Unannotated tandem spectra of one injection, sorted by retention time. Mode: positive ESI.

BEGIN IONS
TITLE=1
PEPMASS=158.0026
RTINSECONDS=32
78.998 21
84.960 14
97.008 59
102.971 3
106.992 86
125.003 100
END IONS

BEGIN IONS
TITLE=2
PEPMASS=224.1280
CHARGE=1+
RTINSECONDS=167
87.045 22
89.060 23
91.055 13
93.070 9
118.058 8
120.081 22
121.086 14
124.076 10
129.070 100
131.070 17
133.086 12
136.076 27
143.085 26
147.080 62
160.075 7
164.070 14
164.107 17
165.054 12
166.086 8
171.080 7
178.086 16
178.122 11
182.081 8
188.106 7
206.080 9
206.115 25
207.123 15
224.125 86
END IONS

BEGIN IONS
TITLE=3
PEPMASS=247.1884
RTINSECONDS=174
79.055 1
105.070 1
107.086 1
109.065 1
109.102 1
110.072 1
111.080 1
119.086 1
124.087 2
131.086 1
145.101 1
147.080 1
159.080 1
159.117 1
173.096 1
173.133 1
183.117 1
187.087 1
187.111 1
189.998 2
201.127 1
202.086 1
203.118 1
205.122 1
229.100 2
230.118 1
247.188 100
END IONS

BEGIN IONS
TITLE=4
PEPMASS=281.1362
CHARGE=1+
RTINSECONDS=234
93.070 3
95.050 2
99.044 3
105.070 2
107.086 2
109.065 3
121.065 2
121.102 2
123.080 3
133.101 3
135.080 3
137.060 2
147.080 2
151.075 2
161.096 3
163.076 2
175.112 3
179.071 2
189.091 2
199.112 2
203.106 3
217.121 3
221.117 2
237.110 3
245.117 2
263.125 5
263.171 2
281.137 100
END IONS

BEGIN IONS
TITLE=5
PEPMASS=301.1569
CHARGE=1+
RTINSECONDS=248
98.097 4
99.100 3
200.094 2
208.133 2
214.108 4
227.118 4
240.125 4
242.117 6
242.141 24
245.173 9
258.136 52
259.144 3
283.145 18
283.179 2
301.157 100
END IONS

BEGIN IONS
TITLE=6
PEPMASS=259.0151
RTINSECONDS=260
169.076 1
184.100 1
199.125 1
213.983 1
214.122 1
227.118 15
241.135 1
259.015 100
END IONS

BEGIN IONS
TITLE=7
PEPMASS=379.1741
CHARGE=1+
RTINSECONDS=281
79.055 4
87.045 6
89.060 8
95.050 4
99.045 4
107.086 5
109.065 5
121.065 5
123.081 4
133.086 4
145.101 4
147.081 4
151.076 4
155.031 4
161.096 5
177.091 5
213.091 4
241.122 4
255.138 5
269.117 4
273.148 4
297.149 5
315.159 7
319.154 4
343.154 6
361.128 6
361.172 11
379.173 100
END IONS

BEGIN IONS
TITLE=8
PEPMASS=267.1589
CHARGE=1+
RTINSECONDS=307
95.050 9
97.065 10
99.044 14
101.060 9
107.086 12
109.065 13
119.086 9
121.101 14
123.081 17
125.060 13
135.080 13
137.096 19
145.101 11
149.096 32
163.112 10
165.091 10
167.107 18
179.107 10
183.102 13
189.127 18
191.107 20
207.138 10
209.117 100
221.117 12
231.138 23
249.111 9
249.148 41
267.158 54
END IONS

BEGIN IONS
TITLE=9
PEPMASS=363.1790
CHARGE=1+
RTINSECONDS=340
81.070 4
83.050 4
95.050 4
95.086 4
107.086 4
109.065 6
119.086 6
121.065 4
131.086 4
135.081 5
145.101 4
147.081 5
151.076 4
157.101 3
161.096 5
175.112 4
177.091 3
189.091 4
215.108 4
229.122 4
257.154 4
299.165 6
317.138 5
317.175 6
327.159 7
345.134 4
345.170 13
363.179 100
END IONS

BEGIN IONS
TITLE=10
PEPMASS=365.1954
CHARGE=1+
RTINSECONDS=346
81.071 8
93.070 8
95.050 10
99.081 8
107.086 8
109.065 16
121.065 9
123.081 10
135.080 9
139.075 8
143.085 7
145.101 8
149.096 8
157.101 8
159.080 7
161.096 8
185.096 8
187.075 9
189.091 8
199.112 7
203.106 12
213.128 7
215.106 8
311.164 12
329.174 18
347.148 9
347.186 16
365.194 100
END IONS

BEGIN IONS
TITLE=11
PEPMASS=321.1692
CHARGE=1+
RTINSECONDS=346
83.050 6
93.070 5
95.050 6
99.044 7
101.024 5
107.086 5
109.065 7
121.101 5
123.081 7
135.080 7
149.096 6
151.075 18
161.096 7
163.111 6
165.091 7
173.096 6
189.128 8
191.109 6
207.138 15
243.138 7
257.152 6
261.148 6
275.164 5
285.149 8
285.184 6
303.159 24
303.199 7
321.168 100
END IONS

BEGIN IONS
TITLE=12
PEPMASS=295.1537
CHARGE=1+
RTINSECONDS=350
81.070 14
83.050 14
83.086 13
95.050 19
99.044 13
107.086 28
109.065 14
111.081 15
123.081 16
125.096 19
135.080 17
143.085 13
157.101 13
161.096 16
169.049 24
171.116 14
186.100 13
189.127 14
197.107 15
217.122 27
231.137 24
235.133 16
249.147 17
252.125 15
259.132 27
267.013 29
277.143 40
295.152 100
END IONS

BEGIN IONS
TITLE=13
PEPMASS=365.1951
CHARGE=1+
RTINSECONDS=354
81.070 8
93.070 7
95.049 8
97.065 6
99.044 6
105.070 6
107.086 8
109.065 9
119.086 7
121.102 5
123.081 6
131.086 6
135.080 6
145.101 7
149.096 8
151.075 7
161.096 7
163.112 8
165.091 6
171.117 6
173.096 6
301.143 6
311.164 6
319.153 6
329.174 11
347.147 8
347.185 13
365.194 100
END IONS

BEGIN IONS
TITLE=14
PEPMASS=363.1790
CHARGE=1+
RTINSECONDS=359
81.070 5
93.070 5
107.086 6
109.065 7
119.086 5
121.065 5
121.101 5
123.081 5
133.101 6
135.080 8
147.080 5
149.096 5
151.075 5
161.096 6
163.112 6
171.117 6
173.096 5
187.112 5
199.112 5
215.107 5
243.138 5
299.164 7
303.159 5
317.175 7
327.160 7
345.131 6
345.169 19
363.178 100
END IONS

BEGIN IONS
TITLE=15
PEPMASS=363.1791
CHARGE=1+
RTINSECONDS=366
93.070 7
95.086 7
97.065 8
107.086 7
109.065 10
115.076 14
119.086 10
121.065 6
123.080 7
133.101 7
135.080 9
135.102 9
147.081 7
149.096 8
151.075 10
161.097 8
163.076 6
173.096 7
231.159 7
257.154 7
281.154 7
299.164 11
303.124 11
317.175 7
327.159 13
345.131 7
345.169 23
363.184 100
END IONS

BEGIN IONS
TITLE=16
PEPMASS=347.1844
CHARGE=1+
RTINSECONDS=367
81.071 5
93.070 6
95.050 5
105.070 6
107.086 5
109.065 5
119.086 5
123.081 5
133.101 5
135.081 5
145.102 5
147.081 5
157.101 5
163.112 5
173.096 7
199.112 5
203.107 5
213.127 5
255.112 9
269.154 6
283.133 5
283.169 7
297.125 6
301.145 7
311.164 9
329.140 12
329.174 14
347.184 100
END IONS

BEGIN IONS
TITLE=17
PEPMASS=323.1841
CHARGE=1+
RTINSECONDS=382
95.050 6
95.086 6
99.045 8
107.086 7
109.065 8
109.101 10
111.081 6
119.086 7
121.065 6
121.101 6
123.081 8
135.080 6
145.101 6
151.076 15
163.112 7
167.070 7
189.127 7
203.143 6
205.122 11
207.138 6
245.154 7
247.133 6
249.148 6
250.156 6
263.164 13
287.164 8
305.174 13
323.183 100
END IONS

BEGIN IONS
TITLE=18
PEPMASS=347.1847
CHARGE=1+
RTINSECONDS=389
81.070 8
93.070 7
95.050 7
105.070 8
107.086 11
109.065 8
119.086 9
121.065 8
123.081 7
131.086 6
133.101 7
135.081 7
145.101 7
147.080 8
151.075 9
157.101 7
161.096 7
171.117 7
173.096 8
193.086 9
269.154 9
283.169 13
287.165 7
301.181 8
311.164 12
329.138 10
329.175 23
347.184 100
END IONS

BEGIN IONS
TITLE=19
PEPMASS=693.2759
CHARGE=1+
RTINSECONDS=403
180.066 4
226.111 3
239.118 7
241.098 15
241.135 14
254.105 5
257.129 3
267.113 34
271.109 5
285.123 100
313.118 8
339.098 21
373.139 27
389.133 5
399.119 17
438.203 11
468.320 3
530.636 4
538.218 5
675.270 4
END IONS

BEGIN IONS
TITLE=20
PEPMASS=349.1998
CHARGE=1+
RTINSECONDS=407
81.070 4
91.055 4
93.070 5
95.050 5
95.086 5
99.044 5
105.070 5
107.086 7
109.065 7
109.101 6
119.085 5
121.101 4
123.081 6
133.101 6
135.081 5
137.096 5
145.101 6
149.096 5
151.076 5
161.096 4
175.112 4
187.112 4
203.107 4
285.185 5
313.180 9
331.153 5
331.190 18
349.199 100
END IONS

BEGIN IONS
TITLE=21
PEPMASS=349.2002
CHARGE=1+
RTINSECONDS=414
81.070 8
93.070 10
95.050 9
95.086 11
99.044 8
107.086 12
109.065 8
109.101 8
119.085 9
121.065 9
121.101 10
133.101 9
135.081 12
137.096 9
145.101 10
149.096 9
151.075 11
157.101 8
159.116 9
161.096 8
165.091 8
173.096 8
187.112 9
285.185 9
313.180 13
331.153 11
331.190 21
349.199 100
END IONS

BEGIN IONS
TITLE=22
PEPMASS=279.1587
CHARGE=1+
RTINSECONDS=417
81.070 9
93.070 9
95.050 9
107.086 37
109.065 10
111.044 10
119.086 8
121.029 29
121.101 13
125.096 26
135.080 10
137.060 17
139.039 19
145.101 9
149.096 11
159.117 9
163.075 13
173.133 11
175.112 11
177.091 16
201.127 11
215.143 14
219.138 16
233.153 14
236.106 9
243.138 14
261.148 51
279.157 100
END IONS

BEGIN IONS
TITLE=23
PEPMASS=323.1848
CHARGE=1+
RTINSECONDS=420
81.070 14
93.070 19
95.086 14
97.065 11
105.070 15
107.086 18
109.065 17
119.086 17
121.101 11
123.081 16
133.101 13
135.080 14
145.101 12
149.096 18
151.075 16
157.101 14
161.096 18
163.112 18
165.091 13
189.127 13
205.121 13
245.154 20
245.209 18
259.169 15
277.180 13
287.165 21
305.174 34
323.184 100
END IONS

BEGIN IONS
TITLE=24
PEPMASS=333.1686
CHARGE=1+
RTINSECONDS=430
81.070 9
91.055 6
93.070 8
95.086 8
105.070 7
107.086 10
109.065 7
119.086 10
133.101 10
135.080 8
145.101 8
149.096 7
161.096 7
171.117 7
185.132 6
187.112 6
213.128 8
227.143 10
231.102 10
233.116 10
255.139 9
259.096 8
269.154 7
287.164 7
297.185 7
315.159 19
315.196 14
333.168 100
END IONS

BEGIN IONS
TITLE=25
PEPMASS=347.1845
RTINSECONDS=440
81.071 8
93.070 9
95.050 8
95.086 9
105.070 11
107.086 12
109.065 9
119.086 10
121.065 9
121.102 8
123.080 8
135.080 9
145.101 9
147.081 8
157.101 8
159.117 8
161.096 10
166.032 9
171.117 9
199.112 8
259.091 9
269.154 8
283.169 11
301.180 12
311.164 10
311.200 8
329.174 28
347.183 100
END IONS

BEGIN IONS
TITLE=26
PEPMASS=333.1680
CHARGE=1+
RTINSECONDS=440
79.055 6
81.070 7
93.070 8
95.086 8
105.070 9
107.086 8
109.065 6
109.102 7
119.086 8
121.102 6
123.081 5
131.086 6
133.101 9
135.081 8
143.085 5
145.101 11
147.117 6
149.096 6
159.117 7
161.096 6
171.117 5
213.126 5
269.189 5
287.165 5
297.185 8
315.159 11
315.196 13
333.168 100
END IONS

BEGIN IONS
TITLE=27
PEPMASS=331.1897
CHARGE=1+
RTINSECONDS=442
81.070 12
91.055 9
93.070 14
95.050 9
105.070 13
107.086 14
109.065 13
119.086 11
121.065 12
131.085 11
133.102 10
135.081 11
145.101 13
147.081 10
157.101 9
161.096 21
169.101 9
175.112 9
267.174 10
271.134 9
285.149 10
285.185 9
295.169 9
295.206 10
313.144 15
313.180 24
313.216 10
331.189 100
END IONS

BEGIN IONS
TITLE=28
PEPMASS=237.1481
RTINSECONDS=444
81.071 11
93.070 19
95.086 14
107.086 44
109.102 21
119.086 13
121.101 24
123.080 10
131.086 19
133.101 15
135.081 53
135.117 23
137.096 14
145.101 20
147.117 12
149.096 23
149.133 17
159.117 33
163.112 26
163.148 18
173.133 46
175.112 16
177.127 29
191.107 12
191.143 100
201.127 21
219.138 75
219.172 17
END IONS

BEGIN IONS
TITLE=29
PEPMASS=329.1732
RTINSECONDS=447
81.071 4
93.070 4
95.050 4
95.086 10
105.070 5
107.086 4
121.065 4
121.102 4
133.101 5
143.086 4
145.101 6
147.081 5
177.089 9
183.117 8
195.117 5
211.112 4
223.112 5
223.148 5
227.105 7
241.122 4
251.143 4
253.159 6
265.158 5
269.153 5
283.170 8
311.164 9
311.200 7
329.173 100
END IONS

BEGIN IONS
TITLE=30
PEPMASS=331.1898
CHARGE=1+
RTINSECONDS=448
81.071 8
93.070 11
95.086 8
105.070 9
107.086 9
109.065 9
119.086 9
121.101 8
131.086 9
133.101 8
135.080 8
143.086 8
145.101 12
151.075 8
157.101 8
159.080 7
159.117 8
161.096 15
173.097 8
187.111 7
253.158 7
271.169 12
285.151 8
285.185 7
295.169 12
313.143 11
313.179 18
331.189 100
END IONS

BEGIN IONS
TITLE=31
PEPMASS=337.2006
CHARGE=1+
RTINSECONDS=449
81.070 11
93.070 11
95.050 11
95.086 15
97.029 21
107.086 16
119.086 12
121.065 15
123.081 12
145.101 13
147.044 31
147.080 12
151.075 30
159.117 11
175.112 13
189.127 14
207.138 12
213.127 11
217.122 12
231.138 31
235.133 46
253.106 18
275.163 12
293.175 13
301.180 12
319.189 26
319.227 30
337.199 100
END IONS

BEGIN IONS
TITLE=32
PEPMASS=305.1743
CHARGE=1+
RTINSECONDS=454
83.050 5
95.086 4
109.065 6
111.081 9
119.086 6
121.065 10
123.081 4
135.080 31
137.096 7
149.096 4
161.096 8
163.075 89
163.112 6
165.091 5
177.127 13
179.107 12
187.112 8
193.086 7
203.106 8
205.122 84
219.138 5
221.117 37
229.122 8
245.154 6
247.133 9
269.153 5
287.163 24
305.173 100
END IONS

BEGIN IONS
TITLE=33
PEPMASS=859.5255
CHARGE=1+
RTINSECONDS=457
112.001 2
206.075 2
238.127 2
321.121 2
324.189 2
338.203 3
380.251 2
437.274 4
481.304 3
508.312 7
534.326 2
550.361 3
552.339 8
607.382 6
617.359 3
651.407 11
661.387 5
706.449 5
714.458 3
716.427 3
732.459 3
750.475 17
760.455 9
764.585 2
815.497 3
859.526 100
END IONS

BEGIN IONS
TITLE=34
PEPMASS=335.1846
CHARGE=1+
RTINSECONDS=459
81.070 16
93.070 18
95.086 26
107.086 27
109.065 16
119.086 16
121.101 20
123.080 22
125.096 24
133.101 18
135.081 16
137.096 18
145.101 18
149.096 15
151.075 34
157.102 16
159.117 20
171.117 15
189.127 24
207.137 21
215.106 16
271.169 20
289.180 17
299.164 16
299.200 20
317.175 36
317.212 15
335.183 100
END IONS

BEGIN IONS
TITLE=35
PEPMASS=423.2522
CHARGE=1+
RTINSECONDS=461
81.070 12
93.071 20
105.070 21
107.086 21
109.102 14
119.086 25
121.102 18
123.081 15
133.101 14
143.085 17
145.101 24
147.080 13
149.096 13
151.075 22
157.101 20
159.117 19
161.096 11
165.091 17
169.101 15
171.117 12
183.117 12
197.132 16
203.143 17
207.091 22
221.154 12
225.128 11
243.138 11
423.258 100
END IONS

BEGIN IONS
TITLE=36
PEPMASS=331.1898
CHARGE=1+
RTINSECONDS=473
81.070 9
91.055 10
93.070 11
95.086 10
105.070 14
107.086 12
109.065 12
119.086 12
121.065 9
121.101 9
131.085 10
133.101 15
135.080 10
143.086 11
145.101 9
147.081 11
151.075 9
157.101 11
159.117 10
173.096 9
183.116 9
243.174 10
267.174 13
271.169 8
285.185 18
295.169 13
313.179 23
331.188 100
END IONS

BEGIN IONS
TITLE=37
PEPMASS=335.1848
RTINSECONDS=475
81.071 25
93.070 18
95.086 25
97.029 18
97.102 23
105.070 18
107.086 26
109.065 20
109.101 20
119.086 18
121.065 27
121.101 36
125.096 29
133.101 19
135.081 18
145.101 27
149.096 21
151.076 19
159.117 22
163.112 17
193.086 31
205.122 19
233.117 26
299.165 27
299.201 23
317.175 62
317.212 21
335.184 100
END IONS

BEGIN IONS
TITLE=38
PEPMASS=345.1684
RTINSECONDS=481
81.070 9
93.070 7
95.086 8
105.070 10
107.086 9
109.065 6
119.086 10
121.065 7
121.101 8
131.086 7
133.065 7
133.101 8
135.081 10
143.086 8
145.101 8
147.081 7
159.081 7
161.097 7
173.096 7
175.113 7
185.096 7
199.112 7
225.127 8
285.149 9
299.164 11
327.159 18
327.196 10
345.168 100
END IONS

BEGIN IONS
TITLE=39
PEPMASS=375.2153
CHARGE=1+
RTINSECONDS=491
81.070 9
93.070 11
95.050 12
95.086 14
105.070 10
107.086 12
109.065 9
109.101 16
119.086 11
121.065 14
121.101 14
131.086 11
135.044 10
135.080 12
145.101 12
147.081 10
149.096 11
151.075 12
157.102 10
159.080 16
161.096 9
173.096 11
177.092 14
219.101 12
237.110 14
339.196 11
357.205 23
375.215 100
END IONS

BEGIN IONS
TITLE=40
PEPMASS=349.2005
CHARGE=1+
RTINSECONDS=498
81.070 15
93.070 22
95.086 22
105.070 18
107.086 22
109.065 17
109.101 39
119.086 18
121.065 74
123.080 16
133.102 17
135.080 49
137.096 27
145.101 21
147.080 16
149.096 72
161.096 18
163.075 28
175.075 37
193.086 50
195.101 25
205.122 28
231.138 35
285.184 38
303.196 20
313.180 43
331.189 46
349.199 100
END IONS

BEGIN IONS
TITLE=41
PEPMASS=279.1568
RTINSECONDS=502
80.948 7
81.070 4
93.070 4
95.049 4
95.086 4
107.086 4
119.086 5
121.101 5
133.101 3
135.080 3
145.101 3
149.023 4
159.117 3
161.096 3
173.096 4
173.133 4
201.046 5
201.127 3
219.057 97
219.137 6
233.153 7
236.131 4
243.137 3
261.148 8
279.157 100
END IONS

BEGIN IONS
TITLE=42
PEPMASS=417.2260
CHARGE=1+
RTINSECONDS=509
81.071 13
93.071 12
95.050 13
95.086 9
105.070 9
107.086 13
109.065 11
109.101 100
119.086 16
121.102 12
124.076 10
125.096 10
131.086 8
133.101 19
135.081 8
145.102 18
149.097 12
151.075 14
157.101 12
161.096 14
173.096 9
187.111 9
189.128 11
249.113 12
353.213 10
381.208 9
399.215 18
417.224 80
END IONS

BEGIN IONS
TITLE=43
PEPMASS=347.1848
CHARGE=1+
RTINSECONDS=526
81.070 18
91.055 13
93.070 14
95.086 12
97.065 14
105.070 18
107.086 23
109.065 16
115.076 17
119.086 19
121.101 14
131.086 14
133.101 18
135.080 15
145.101 19
157.101 13
161.096 17
163.112 13
187.112 13
193.086 19
209.080 16
269.190 15
273.185 16
287.164 13
301.180 13
311.165 16
329.174 27
347.183 100
END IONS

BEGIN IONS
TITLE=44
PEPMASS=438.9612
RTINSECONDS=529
240.953 14
352.963 6
369.942 33
371.938 100
398.950 11
418.955 56
438.962 7
END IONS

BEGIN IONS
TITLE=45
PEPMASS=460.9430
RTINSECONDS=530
81.071 9
93.071 6
95.086 12
99.044 6
105.070 9
107.086 14
109.065 10
109.102 8
111.081 7
119.086 11
121.102 10
123.081 6
131.086 7
133.101 9
135.080 9
145.101 8
147.118 6
149.096 8
157.101 8
169.102 7
171.117 7
177.091 8
193.087 8
195.118 9
201.128 8
363.769 6
443.246 6
460.944 100
END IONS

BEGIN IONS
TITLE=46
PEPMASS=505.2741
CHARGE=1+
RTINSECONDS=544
133.024 100
187.070 11
275.123 43
END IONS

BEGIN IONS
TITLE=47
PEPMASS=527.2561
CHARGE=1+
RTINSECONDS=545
133.024 100
187.071 25
243.058 9
275.123 41
297.105 7
385.157 10
END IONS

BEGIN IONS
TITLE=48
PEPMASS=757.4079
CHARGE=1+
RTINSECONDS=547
133.024 100
187.070 30
243.058 9
275.123 49
297.104 7
385.157 23
439.204 7
527.257 30
END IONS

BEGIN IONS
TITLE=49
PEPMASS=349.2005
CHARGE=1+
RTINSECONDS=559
79.055 78
81.070 60
91.055 63
93.070 72
95.086 70
105.070 100
107.086 68
117.070 57
119.086 81
121.101 65
131.086 71
133.101 77
135.080 82
143.086 70
145.101 67
151.075 90
157.101 58
159.080 58
159.117 58
163.075 77
169.101 56
177.091 60
183.117 74
225.164 75
243.174 64
271.169 56
331.191 61
349.199 85
END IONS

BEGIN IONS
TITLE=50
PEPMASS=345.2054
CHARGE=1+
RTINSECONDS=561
79.055 13
81.071 15
83.086 12
93.070 15
95.086 11
97.065 9
97.102 28
105.070 10
107.086 23
109.065 13
109.102 12
119.086 14
121.101 12
125.096 47
133.101 12
135.080 14
139.112 14
145.101 9
149.096 10
153.091 13
159.080 9
161.096 11
165.091 22
171.101 19
189.112 47
327.158 12
327.195 10
345.204 100
END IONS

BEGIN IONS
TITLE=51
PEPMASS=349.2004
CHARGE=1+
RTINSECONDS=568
81.070 35
91.055 20
93.070 27
95.086 28
105.070 23
109.101 23
119.086 28
121.101 26
131.086 20
135.080 19
145.101 24
147.117 30
149.060 21
151.075 21
159.080 22
159.117 24
161.096 28
163.075 24
169.101 22
173.096 21
183.116 20
225.163 31
243.174 100
271.169 33
285.184 28
303.194 22
331.189 25
349.199 52
END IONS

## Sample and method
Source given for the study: environmental samples
Mass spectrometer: Q Exactive
Preparation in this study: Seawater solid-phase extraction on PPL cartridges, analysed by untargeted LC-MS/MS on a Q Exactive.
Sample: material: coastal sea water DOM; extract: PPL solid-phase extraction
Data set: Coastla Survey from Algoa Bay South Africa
